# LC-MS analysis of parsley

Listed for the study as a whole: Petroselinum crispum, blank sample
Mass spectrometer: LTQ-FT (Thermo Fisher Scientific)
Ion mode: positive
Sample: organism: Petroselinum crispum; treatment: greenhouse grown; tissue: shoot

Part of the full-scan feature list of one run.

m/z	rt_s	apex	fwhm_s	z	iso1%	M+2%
641.1716	2620	4.8e4	17	1	29	-
450.1971	2620	3.9e4	23	1	22	-
480.4290	2620	3.8e4	10	-	-	-
613.8764	2620	3.7e4	19	-	-	-
321.0792	2620	3.6e4	12	-	-	-
690.6051	2620	3.4e4	17	-	-	-
552.4895	2620	3.1e4	47	-	-	-
841.3510	2622	1.2e5	14	1	44	14
421.2045	2622	3.3e4	17	-	-	-
560.3217	2622	3.0e4	499	-	-	-
581.5851	2623	4.3e4	9	-	-	-
526.1979	2623	4.1e4	9	-	-	-
650.0040	2623	3.9e4	5	-	-	-
433.1706	2623	3.2e4	17	1	29	-
480.4375	2623	2.8e4	29	-	-	-
307.1024	2625	8.2e4	14	1	17	-
578.3570	2625	6.5e4	14	1	25	-
595.1666	2625	3.2e4	14	-	-	-
555.2812	2625	3.1e4	12	-	-	-
605.3384	2625	2.9e4	12	-	-	-
374.1269	2625	2.8e4	23	-	-	-
622.3649	2627	1.3e5	14	1	29	-
571.2552	2627	1.0e5	12	1	21	-
515.2885	2627	6.6e4	12	-	-	-
478.2755	2629	5.8e4	10	2	31	-
736.6423	2629	3.4e4	32	-	-	-
649.9658	2630	3.7e4	11	-	-	-
436.2179	2630	3.1e4	22	-	-	-
594.1643	2630	2.9e4	14	-	-	-
639.1559	2632	1.1e5	16	1	29	-
581.5416	2632	5.6e4	10	-	-	-
649.9563	2632	5.2e4	13	-	-	-
506.2993	2632	3.8e4	17	-	-	-
480.4062	2632	3.5e4	5	-	-	-
549.1453	2632	3.3e4	20	1	24	-
425.0927	2632	3.2e4	41	-	-	-
552.4681	2632	3.1e4	7	-	-	-
690.5785	2632	3.1e4	16	-	-	-
736.6161	2632	3.0e4	11	-	-	-
322.1649	2634	8.3e4	14	1	20	-
